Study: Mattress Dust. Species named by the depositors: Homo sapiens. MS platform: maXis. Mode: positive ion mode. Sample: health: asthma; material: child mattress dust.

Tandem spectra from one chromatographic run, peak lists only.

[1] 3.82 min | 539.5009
m/z:
386.4779 451.5027 481.2604 482.2555
Height:
21.47 20.89 100.00 30.75

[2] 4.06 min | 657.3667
m/z:
657.3669
Height:
100.00

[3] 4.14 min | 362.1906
m/z:
227.0600 233.0663 359.6844 362.1880
Height:
24.74 48.44 30.81 100.00

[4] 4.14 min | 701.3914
m/z:
701.3914
Height:
100.00

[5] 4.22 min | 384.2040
m/z:
383.3093 384.2047 384.7033
Height:
9.94 100.00 21.53

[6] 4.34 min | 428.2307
m/z:
425.7191 426.2188 428.2289
Height:
8.38 6.38 100.00

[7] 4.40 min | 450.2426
m/z:
447.2287 447.7352 450.2425
Height:
9.25 8.39 100.00

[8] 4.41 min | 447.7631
m/z:
133.0875 196.0868 240.1073 251.0797 262.1238
Height:
100.00 80.24 68.25 80.24 82.05

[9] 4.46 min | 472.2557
m/z:
133.0866 166.0871 177.1160 447.2421 469.2408 469.7488 472.2539
Height:
7.24 4.10 4.29 3.85 9.66 8.36 100.00

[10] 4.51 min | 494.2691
m/z:
133.0885 144.0821 177.1113 221.1406 469.2520 491.2630 491.7660 492.2497 494.2698
Height:
3.83 4.43 4.09 2.98 3.99 5.76 4.48 4.38 100.00

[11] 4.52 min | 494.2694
m/z:
133.0836 144.0789 188.0982 211.0630 491.2531 491.7719 492.2567 494.2670
Height:
5.89 5.19 4.57 5.46 5.23 7.05 4.34 100.00

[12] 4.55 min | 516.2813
m/z:
133.0892 144.0776 513.2792 516.2822
Height:
6.90 4.35 4.31 100.00

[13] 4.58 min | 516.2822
m/z:
133.0871 513.2701 513.7792 516.2819
Height:
4.17 6.41 4.71 100.00

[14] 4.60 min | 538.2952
m/z:
133.0855 498.4941 535.2889 535.8037 536.2873 538.2958
Height:
4.87 3.29 5.75 4.45 3.12 100.00

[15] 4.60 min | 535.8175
m/z:
133.0875 144.0799 166.0917 177.1102 178.1138 221.1423 233.0693
Height:
80.16 82.03 100.00 76.05 54.39 82.03 51.17

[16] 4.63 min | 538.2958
m/z:
144.0741 536.2828 538.2954
Height:
6.96 7.13 100.00

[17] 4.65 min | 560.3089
m/z:
144.0784 177.1149 188.0993 557.2917 557.8015 558.3074 560.3089
Height:
3.63 2.39 3.48 4.95 2.95 3.30 100.00

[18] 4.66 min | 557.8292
m/z:
144.0763 166.0926 177.1158
Height:
100.00 92.18 70.51

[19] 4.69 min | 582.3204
m/z:
133.0868 144.0755 166.0893 210.1173 579.3156 579.8181 582.3226
Height:
6.84 2.37 3.90 2.78 3.00 3.95 100.00

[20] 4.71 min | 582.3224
m/z:
133.0880 582.3207
Height:
6.79 100.00

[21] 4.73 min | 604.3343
m/z:
133.0860 166.0923 177.1130 601.3325 601.8248 602.3260 604.3350
Height:
3.67 3.46 7.24 3.27 4.61 3.30 100.00

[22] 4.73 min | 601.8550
m/z:
133.0850 144.0771 177.1140
Height:
100.00 63.88 67.72

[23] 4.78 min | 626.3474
m/z:
144.0796 166.0867 177.1107 626.3459
Height:
4.42 4.20 4.59 100.00

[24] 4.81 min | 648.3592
m/z:
144.0766 166.0902 177.1081 188.1046 645.3566 645.8641 648.3602
Height:
4.86 3.98 3.18 5.17 4.76 3.31 100.00

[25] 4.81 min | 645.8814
m/z:
144.0776 166.0911 177.1139 188.1024
Height:
60.81 100.00 54.58 50.20

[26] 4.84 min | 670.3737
m/z:
133.0860 144.0776 667.8724 670.3717
Height:
8.09 6.08 9.48 100.00

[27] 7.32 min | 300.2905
m/z:
104.0714 300.2899
Height:
15.39 100.00

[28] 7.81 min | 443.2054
m/z:
142.9386 144.9400 363.2491 401.1702 443.2045
Height:
17.90 4.91 7.27 4.71 100.00

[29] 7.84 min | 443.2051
m/z:
142.9388 144.9371 319.2228 331.2161 363.2494 365.1472 443.2037
Height:
13.53 2.98 3.93 3.11 8.42 3.82 100.00

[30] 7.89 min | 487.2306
m/z:
142.9391 365.1434 367.2808 383.1530 384.1510 384.2798 401.1677 402.1766 407.2725 419.1742 420.1808 437.1865 487.2303
Height:
9.71 11.16 5.70 5.42 3.35 2.91 7.67 5.19 6.38 13.23 4.70 11.85 100.00

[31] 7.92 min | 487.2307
m/z:
133.0875 142.9385 233.1941 365.1497 367.2795 368.2903 383.1576 384.1634 401.1680 407.2676 419.1750 420.1768 437.1865 487.2315
Height:
4.65 7.97 3.86 12.34 8.96 4.07 9.48 4.45 7.41 6.93 19.75 4.21 9.38 100.00

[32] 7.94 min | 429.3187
m/z:
121.0646 323.3144 324.3207 429.3180
Height:
5.39 20.03 7.24 100.00

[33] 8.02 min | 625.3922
m/z:
287.1409 625.3896
Height:
5.25 100.00

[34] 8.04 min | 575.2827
m/z:
177.1131 455.3353 456.3332 495.3271 575.2845
Height:
4.01 15.49 4.87 4.68 100.00

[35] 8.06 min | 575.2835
m/z:
133.0862 455.3336 456.3431 495.3196 573.3992 575.2827
Height:
2.81 10.72 3.20 5.15 4.54 100.00

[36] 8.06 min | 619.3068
m/z:
265.0998 499.3630 500.3631 539.3501 619.3088
Height:
2.94 5.87 2.87 2.72 100.00

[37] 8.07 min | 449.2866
m/z:
283.2628 383.1508 419.1786 449.2886
Height:
16.16 4.93 6.39 100.00

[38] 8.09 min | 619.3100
m/z:
499.3609 500.3719 619.3099
Height:
8.83 2.65 100.00

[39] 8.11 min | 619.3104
m/z:
133.0848 142.9375 499.3600 500.3662 617.3675 619.3096
Height:
1.41 1.34 8.09 3.14 2.90 100.00

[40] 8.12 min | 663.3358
m/z:
543.3857 544.3911 563.4077 583.3774 661.3884 663.3371
Height:
5.34 2.32 1.60 1.21 1.51 100.00

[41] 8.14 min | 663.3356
m/z:
543.3872 544.3864 661.3958 663.3361
Height:
5.96 1.78 2.38 100.00

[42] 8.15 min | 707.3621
m/z:
587.4092 588.4168 607.4307 707.3612
Height:
4.06 2.94 3.30 100.00

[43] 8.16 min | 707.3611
m/z:
587.4269 588.4174 605.4161 606.4244 607.4376 707.3619
Height:
3.16 1.75 2.67 2.06 2.66 100.00

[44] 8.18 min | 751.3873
m/z:
631.4391 650.4530 751.3863
Height:
4.69 4.17 100.00

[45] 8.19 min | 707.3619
m/z:
587.4105 606.4284 607.4390 705.4690 707.3609
Height:
5.65 2.32 2.56 1.82 100.00

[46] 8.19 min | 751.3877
m/z:
631.4314 748.0145 751.3864
Height:
6.34 3.04 100.00

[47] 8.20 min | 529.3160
m/z:
133.0860 166.0869 529.3143
Height:
7.28 5.31 100.00

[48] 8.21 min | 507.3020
m/z:
133.0884 147.0783 177.1136 227.1746 291.2334 297.0126 451.2357 463.2596 504.3584 504.7998 505.3097 505.3582 507.3012
Height:
7.84 5.09 10.40 5.01 4.71 7.62 5.09 5.18 11.77 6.63 7.66 6.93 100.00

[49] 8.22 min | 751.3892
m/z:
133.0881 650.4515 748.0193 748.5027 749.0098 751.3871
Height:
4.89 4.64 10.00 15.06 7.36 100.00

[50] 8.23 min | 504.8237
m/z:
133.0871 144.0788 163.1133 177.1120 247.2068 381.1097 451.2216
Height:
58.26 55.40 67.77 61.16 89.70 100.00 87.63

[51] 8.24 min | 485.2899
m/z:
199.0932 227.1244 243.1186 247.2048 287.1469 365.1430 401.1663 419.1745 419.2253 435.2352 482.2750 482.7849 483.2662 485.2899
Height:
4.88 4.61 4.08 4.08 4.04 4.80 8.81 4.31 7.45 4.04 7.86 10.02 6.46 100.00

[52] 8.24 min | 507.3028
m/z:
177.1142 287.1492 444.2331 451.2250 504.2888 504.3577 504.7938 505.3193 507.3015
Height:
5.62 6.95 5.81 7.18 6.05 10.39 5.39 8.41 100.00

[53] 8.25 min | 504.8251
m/z:
247.2049 379.1633 451.2251 463.2477
Height:
49.40 73.33 100.00 42.34

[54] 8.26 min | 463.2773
m/z:
185.0799 214.1176 287.1512 391.1935 407.2035 419.2212 460.2745 460.3313 460.7738 463.2768
Height:
4.46 5.22 6.13 5.51 5.15 4.00 10.56 3.61 3.70 100.00

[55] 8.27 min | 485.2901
m/z:
188.1038 207.0535 271.1523 287.1479 310.3094 375.1989 383.1477 401.1602 482.2745 482.7876 483.2806 485.2896
Height:
5.72 5.72 5.72 5.96 7.40 5.67 5.14 6.15 10.04 11.58 8.94 100.00

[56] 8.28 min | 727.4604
m/z:
726.0106 726.4988 727.4585
Height:
6.30 2.82 100.00

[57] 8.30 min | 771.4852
m/z:
771.4862
Height:
100.00

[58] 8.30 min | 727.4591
m/z:
641.3553 727.4576
Height:
1.42 100.00

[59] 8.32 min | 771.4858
m/z:
771.4857
Height:
100.00

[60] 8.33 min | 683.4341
m/z:
177.1121 243.1215 419.2265 558.2936 597.3197 683.4342
Height:
0.56 0.55 0.53 0.62 1.09 100.00
